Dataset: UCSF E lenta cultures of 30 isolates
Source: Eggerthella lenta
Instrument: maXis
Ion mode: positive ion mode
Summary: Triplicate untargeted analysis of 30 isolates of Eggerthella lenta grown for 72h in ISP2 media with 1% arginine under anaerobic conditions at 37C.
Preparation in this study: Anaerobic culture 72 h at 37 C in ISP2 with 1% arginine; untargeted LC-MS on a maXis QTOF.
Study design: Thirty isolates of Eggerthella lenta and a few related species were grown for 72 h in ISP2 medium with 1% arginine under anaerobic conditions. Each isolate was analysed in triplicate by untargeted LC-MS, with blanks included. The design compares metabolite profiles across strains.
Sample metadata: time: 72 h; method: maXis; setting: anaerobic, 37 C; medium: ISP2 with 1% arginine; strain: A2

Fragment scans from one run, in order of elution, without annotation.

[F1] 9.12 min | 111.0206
Peak m/z	78.9983	79.9965	80.9959	83.0469	83.9966	88.0046	89.0024	93.0024	97.0097	98.0067	100.0127	101.0099	106.0157	107.0125	109.0205
abundance	37	12	2	4	20	100	23	12	89	44	18	6	11	7	13

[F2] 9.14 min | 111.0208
Peak m/z	78.9992	79.9957	83.9977	84.9948	88.0042	89.0031	91.9896	92.9836	97.0104	98.0063	99.0012	100.0149	101.9900	106.0141	107.0142	109.0198
abundance	39	5	12	3	100	17	5	2	77	17	4	5	3	23	4	9

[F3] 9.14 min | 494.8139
Peak m/z	109.0995	111.0806	121.0624	123.0436	123.0808	137.0583	181.0854	209.0617	222.1211	233.1108	253.1088	255.1166	283.1283	305.2090	325.1485	337.1682	363.7854	381.8000	426.8102	487.8142	489.7971	493.2414
abundance	39	18	22	32	25	37	25	23	22	19	20	24	20	21	20	21	19	44	32	20	22	100

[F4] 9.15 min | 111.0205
Peak m/z	78.9992	79.9962	83.9968	84.9939	87.0057	88.0045	89.0037	93.0025	96.0082	96.0798	97.0098	98.0063	98.9985	100.0145	101.0128	106.0153	107.0120	109.0197
abundance	48	2	16	2	2	100	18	5	3	2	84	27	6	6	3	30	3	10

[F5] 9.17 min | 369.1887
Peak m/z	83.0876	97.0669	101.0589	111.0809	123.0381	123.0800	125.0584	137.0592	177.0878	179.1066	181.0676	183.0642	207.0345	209.0841	265.0241	279.1533	285.0077	355.0690	356.0804	367.1705	367.2076	369.1873
abundance	20	22	24	30	25	23	22	18	18	20	16	27	15	14	14	14	51	100	23	45	46	91

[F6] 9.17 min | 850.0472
Peak m/z	75.0441	109.0643	113.0607	123.0421	165.0560	179.0684	197.0803	209.0752	227.9273	228.9086	236.9576	245.9374	255.1182	319.9392	355.1876	523.9542	563.9573	675.9946	808.0002	809.0048	847.4526	850.0508
abundance	4	4	5	16	6	6	7	7	9	5	4	7	8	7	4	6	7	8	100	15	5	5

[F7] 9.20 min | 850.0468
Peak m/z	113.0612	123.0383	125.0214	131.0708	183.9527	193.0811	195.0986	197.0776	228.9124	237.1078	245.9354	248.9195	267.1251	299.9238	369.1976	485.2386	527.2492	543.9525	563.9615	675.9918	808.0004	809.0131
abundance	4	5	6	4	4	3	7	8	4	3	6	5	4	6	4	5	4	5	4	11	100	16

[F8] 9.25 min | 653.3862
Peak m/z	121.1041	123.0420	123.0806	137.0590	138.0695	175.1192	181.0787	189.2161	197.0794	209.0820	223.0957	251.1225	277.1790	283.2772	285.0595	311.1451	329.1118	329.1527	341.1589	345.1554	651.2791	653.3901
abundance	4	12	7	4	3	4	3	3	3	6	3	3	3	3	4	5	3	6	5	4	5	100

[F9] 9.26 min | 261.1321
Peak m/z	79.0542	81.0386	102.9431	116.0614	135.9737	163.1095	164.0824	164.9941	165.0892	177.1323	194.0112	202.0587	203.1278	205.1188	259.1119	261.1343
abundance	6	7	4	9	5	7	5	6	8	6	7	8	5	11	6	100

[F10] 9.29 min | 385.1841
Peak m/z	93.0310	109.0657	123.0442	133.0206	137.0574	165.0909	191.0030	195.1012	207.0343	209.0101	221.0812	223.0596	225.0443	251.1272	253.1116	255.1272	267.0011	281.0499	299.0632	383.1678	383.2080	385.1891
abundance	10	13	17	12	29	10	30	15	70	21	10	36	100	16	20	13	15	13	25	12	19	21

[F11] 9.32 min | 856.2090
Peak m/z	123.0414	123.0806	147.0647	223.0638	224.0629	225.0509	227.0398	267.0058	268.9965	281.0488	300.0579	355.0712	356.0681	357.0668	358.0730	371.1022	372.1023	373.1033	429.0951	431.0830	447.1207	856.2124
abundance	16	11	14	15	16	11	10	27	10	21	16	15	32	21	13	41	28	44	14	10	26	100

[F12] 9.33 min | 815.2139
Peak m/z	147.0667	149.0447	207.0356	221.0855	222.0845	225.0444	239.0943	267.0023	281.0536	285.0120	295.1065	299.0627	300.0619	301.0609	355.0706	356.0714	357.0696	359.0325	373.0792	415.0360	429.0901	503.1055
abundance	17	14	10	22	9	16	37	6	20	16	6	61	15	10	100	34	23	8	11	13	13	12

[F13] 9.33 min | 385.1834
Peak m/z	123.0428	123.0842	137.0562	149.0474	153.0895	163.9754	167.0580	181.0862	191.0014	201.0119	207.0343	211.0869	223.0645	225.0429	255.1288	267.0024	281.0500	299.0641	311.1425	355.0767	383.2061	385.1833
abundance	60	13	43	17	18	14	18	20	63	13	88	15	66	100	17	17	19	30	16	17	21	20

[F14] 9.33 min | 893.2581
Peak m/z	149.0448	181.0841	197.0798	221.0830	223.0656	226.0441	255.1207	266.9981	281.0498	285.0089	297.0902	299.0611	341.0120	355.0724	356.0706	357.0677	371.1133	373.1039	445.1168	471.2169	493.2335	891.6081
abundance	20	24	27	20	31	19	26	36	29	43	23	39	19	100	28	33	22	26	46	17	18	20

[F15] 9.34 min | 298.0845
Peak m/z	109.1078	123.1165	125.1350	143.0134	183.1421	184.0676	190.9983	205.0151	207.0368	209.0094	223.0951	225.0424	248.9927	250.9930	265.0208	267.0027	268.9941	281.0528	282.0460	283.0375	284.0318	296.1538
abundance	15	14	15	10	10	10	11	11	10	11	11	17	23	16	51	43	11	100	15	17	15	11

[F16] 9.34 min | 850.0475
Peak m/z	81.0694	123.0433	123.1196	177.0934	197.0813	212.9138	227.9249	236.9610	248.9161	311.1899	320.9187	371.1012	429.0861	451.9585	475.2118	477.2319	543.9738	675.9801	807.9985	809.0046	809.0599	850.0472
abundance	3	4	3	4	5	4	7	3	4	3	3	7	4	4	3	5	4	9	100	17	4	11

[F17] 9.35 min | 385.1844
Peak m/z	99.0425	99.0821	113.0621	121.0621	123.0412	137.0582	139.0746	143.0703	177.0861	189.0223	191.0004	207.0338	209.0100	223.0678	225.0437	253.1055	255.1213	281.0509	299.0627	383.1703	383.2015	385.1820
abundance	18	18	31	24	29	41	19	17	17	15	34	56	40	95	100	36	27	24	42	21	30	46

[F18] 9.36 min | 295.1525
Peak m/z	95.0442	123.0384	123.1146	125.0943	163.1099	173.0153	179.0664	179.1080	207.0293	248.9912	249.9958	255.1281	265.0214	266.0274	266.9945	279.2318	281.0522	283.0329	284.0333	293.1359	293.1761	295.1539
abundance	18	21	21	32	25	23	36	25	43	30	20	18	25	20	23	18	43	64	20	100	28	60

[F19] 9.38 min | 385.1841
Peak m/z	97.0640	109.0661	121.0626	121.1030	123.0425	137.0582	179.1061	180.9805	191.0010	195.0973	197.0772	205.0270	207.0320	209.0121	223.0578	225.0443	253.1095	281.0550	295.1501	299.0596	383.1989	385.1842
abundance	21	20	35	16	34	40	19	13	65	18	16	15	100	34	21	96	25	15	20	30	22	48

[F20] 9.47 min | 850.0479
Peak m/z	97.0639	99.0421	110.1062	137.0585	137.0969	175.9905	227.9309	229.9211	233.9807	297.1347	309.1307	459.2148	471.9605	507.2388	543.9805	675.9791	693.9894	695.9906	808.0005	809.0041	810.0093	850.0505
abundance	6	4	3	4	5	4	4	6	3	4	3	4	4	4	3	6	4	4	100	19	6	11

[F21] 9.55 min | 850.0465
Peak m/z	123.0406	125.0574	171.0196	174.9900	212.9153	223.0933	225.9332	227.9310	228.9101	245.9318	248.9191	257.0301	279.9639	299.9285	319.9294	523.9624	543.9529	655.9630	675.9869	808.0012	809.0005	850.0396
abundance	4	3	3	3	5	3	6	6	8	3	5	3	3	7	4	3	4	3	8	100	11	10

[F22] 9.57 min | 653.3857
Peak m/z	97.0673	107.0831	111.0802	123.0798	152.9978	173.1037	183.0635	183.1030	189.9784	193.0869	195.0998	215.1481	311.1501	329.1596	337.1590	341.1510	351.1756	353.1583	381.1860	651.3305	651.5562	653.3862
abundance	5	4	4	6	5	4	5	5	4	5	5	4	10	6	4	6	5	5	6	4	6	100

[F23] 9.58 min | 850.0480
Peak m/z	113.0607	123.0804	123.1193	137.0565	157.0121	195.0991	212.9266	225.9284	227.9258	236.9651	245.9384	246.9186	247.9350	299.9262	359.9474	451.9549	581.2718	675.9785	676.9813	807.9968	809.0037	850.0483
abundance	6	6	5	6	5	6	5	8	20	6	10	6	5	7	7	6	5	9	5	100	24	9

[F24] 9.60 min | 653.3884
Peak m/z	97.0643	109.0654	109.1012	113.0581	123.0428	123.0813	160.9509	163.0750	165.0527	165.0901	191.1156	197.0833	225.0745	239.0888	272.1345	295.1449	329.1618	345.1534	351.1771	419.1858	651.4086	653.3918
abundance	7	10	6	5	9	7	6	5	4	5	4	7	4	4	4	4	7	5	5	5	7	100

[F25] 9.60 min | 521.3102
Peak m/z	95.0844	97.0656	111.1186	113.0600	115.0756	123.0434	123.0799	125.0986	135.0803	137.0974	156.9935	165.0966	281.0544	299.0625	333.2338	339.1374	389.3067	409.1788	418.3375	519.2639	519.2948	521.3109
abundance	10	9	8	7	5	6	11	6	6	6	5	5	5	12	5	5	5	6	5	5	8	100

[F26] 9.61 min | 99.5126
Peak m/z	78.9972	84.9950	88.0047	89.0051	90.0019	97.0089	98.0072
abundance	7	11	100	39	13	42	29

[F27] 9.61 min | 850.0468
Peak m/z	101.0576	121.1005	151.0753	167.9363	193.0861	227.9300	228.9172	246.9246	257.0350	267.1228	271.1170	299.9269	317.9383	319.9385	369.1939	543.9646	635.9686	675.9813	807.9989	809.0037	847.4062	850.0499
abundance	5	4	4	9	5	9	5	5	4	4	5	12	5	7	4	5	5	7	100	20	6	5

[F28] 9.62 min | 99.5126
Peak m/z	79.0027	79.9974	88.0037	89.0023	97.0085	98.0068
abundance	13	10	78	16	100	21

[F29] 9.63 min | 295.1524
Peak m/z	115.9633	121.1025	123.0431	123.0806	125.0596	163.1503	165.0955	175.1530	177.0957	181.0859	223.0945	235.1291	236.1285	237.1107	248.9891	265.0245	267.0021	267.9980	281.0512	293.1486	293.1772	295.1542
abundance	23	28	70	59	26	23	30	27	26	23	30	28	33	42	30	76	56	39	82	26	100	69

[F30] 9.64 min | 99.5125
Peak m/z	79.9972	83.9953	84.9952	88.0042	89.0025	97.0084	98.0059
abundance	20	14	15	57	35	100	15
